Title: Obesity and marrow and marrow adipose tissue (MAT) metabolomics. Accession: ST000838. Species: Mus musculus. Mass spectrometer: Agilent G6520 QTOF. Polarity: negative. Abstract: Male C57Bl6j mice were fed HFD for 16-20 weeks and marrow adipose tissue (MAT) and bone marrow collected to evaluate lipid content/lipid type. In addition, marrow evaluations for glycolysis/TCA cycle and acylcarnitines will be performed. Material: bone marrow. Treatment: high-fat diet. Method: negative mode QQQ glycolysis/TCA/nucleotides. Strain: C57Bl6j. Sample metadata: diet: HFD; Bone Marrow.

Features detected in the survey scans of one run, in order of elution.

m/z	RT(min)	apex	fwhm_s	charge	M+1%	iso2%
469.222	2.20	3.8e3	20	1	29	84
457.220	2.20	2.7e3	12	-	-	-
323.125	2.20	1.5e3	15	-	-	-
583.299	2.20	1.4e3	11	-	-	-
377.088	2.20	1.2e3	6	-	-	-
353.142	2.21	4.7e3	12	-	-	-
217.042	2.21	4.1e3	12	-	-	-
399.181	2.21	3.7e3	12	1	24	46
293.060	2.21	3.6e3	13	-	-	-
304.065	2.21	3.4e3	13	-	-	-
425.188	2.21	3.0e3	17	1	25	104
283.047	2.21	2.5e3	10	-	-	-
383.158	2.21	2.5e3	7	-	-	-
483.222	2.21	2.3e3	11	-	-	-
571.288	2.21	1.7e3	16	-	-	-
269.062	2.21	1.4e3	6	-	-	-
231.050	2.21	1.3e3	7	-	-	-
333.069	2.21	1.3e3	10	-	-	-
245.047	2.23	5.5e3	15	-	-	-
247.042	2.23	4.0e3	12	-	-	-
355.151	2.23	3.8e3	13	-	-	-
257.067	2.23	3.2e3	8	-	-	-
513.252	2.23	2.6e3	13	1	29	-
199.039	2.23	2.4e3	12	-	-	-
439.198	2.23	2.2e3	7	-	-	-
365.145	2.23	2.1e3	12	-	-	-
259.061	2.23	1.7e3	10	-	-	-
443.198	2.23	1.6e3	13	-	-	-
411.181	2.25	5.2e3	14	1	21	-
229.050	2.25	3.2e3	12	-	-	-
367.148	2.25	2.9e3	11	-	-	-
185.022	2.25	2.6e3	13	-	-	-
429.195	2.25	2.2e3	12	-	-	-
200.056	2.25	1.7e3	15	-	-	-
134.895	2.26	5.4e3	10	1	11	41
124.008	2.26	3.9e3	8	-	-	-
527.258	2.26	2.6e3	13	-	-	-
357.156	2.26	2.2e3	11	-	-	-
485.227	2.26	2.1e3	10	1	35	-
529.264	2.26	2.0e3	10	-	-	-
541.257	2.26	1.9e3	12	-	-	-
262.062	2.26	1.8e3	10	-	-	-
339.149	2.26	1.8e3	6	-	-	-
116.929	2.28	4.9e3	10	-	-	-
621.323	2.28	4.3e3	15	1	44	51
261.133	2.28	1.2e3	11	-	-	-
233.155	2.30	4.8e3	5	-	-	-
585.339	2.30	3.4e3	6	1	38	-
487.233	2.30	1.5e3	11	-	-	-
533.303	2.33	4.3e3	10	-	-	-
278.176	2.33	3.8e3	5	-	-	-
544.346	2.33	3.6e3	6	1	42	-
315.103	2.33	3.6e3	16	-	-	-
173.010	2.33	2.3e3	15	-	-	-
191.020	2.33	2.2e3	13	-	-	-
57.035	2.33	1.7e3	10	-	-	-
508.344	2.33	1.5e3	7	-	-	-
519.334	2.33	1.4e3	7	-	-	-
546.352	2.33	1.3e3	5	-	-	-
542.340	2.34	5.8e3	4	-	-	-
288.942	2.34	5.0e3	5	-	-	-
286.945	2.34	4.7e3	5	-	-	-
734.525	2.34	4.1e3	7	-	-	-
579.325	2.34	3.8e3	7	-	-	-
528.302	2.34	2.9e3	7	-	-	-
477.327	2.34	2.5e3	5	-	-	-
463.308	2.34	1.8e3	6	-	-	-
99.009	2.34	1.3e3	14	-	-	-
540.368	2.36	6.2e3	4	1	31	-
409.239	2.36	6.1e3	4	-	-	-
712.505	2.36	5.4e3	5	1	53	-
121.041	2.36	5.4e3	5	-	-	-
838.545	2.36	4.9e3	4	-	-	-
784.525	2.36	4.8e3	3	1	55	-
720.501	2.36	4.7e3	5	-	-	-
687.542	2.36	4.2e3	8	-	-	-
566.383	2.36	4.0e3	4	-	-	-
584.362	2.36	3.7e3	7	-	-	-
604.336	2.36	3.4e3	4	-	-	-
435.260	2.36	3.3e3	5	-	-	-
710.488	2.36	3.2e3	6	1	71	-
863.498	2.36	3.1e3	5	-	-	-
836.531	2.36	2.9e3	7	-	-	-
853.601	2.36	2.7e3	5	-	-	-
759.543	2.36	2.6e3	7	-	-	-
437.270	2.36	2.4e3	4	-	-	-
673.499	2.36	2.3e3	6	-	-	-
697.495	2.36	2.1e3	6	-	-	-
674.506	2.36	2.1e3	5	-	-	-
642.487	2.36	1.9e3	5	-	-	-
733.512	2.36	1.9e3	14	-	-	-
303.234	2.36	1.7e3	8	-	-	-
708.498	2.36	1.7e3	4	-	-	-
695.484	2.36	1.7e3	6	-	-	-
626.350	2.36	1.6e3	4	-	-	-
686.495	2.36	1.6e3	7	-	-	-
861.543	2.36	1.5e3	7	1	83	-
569.389	2.36	1.3e3	4	-	-	-
690.515	2.36	1.2e3	5	-	-	-
616.474	2.38	6.3e3	7	1	38	23
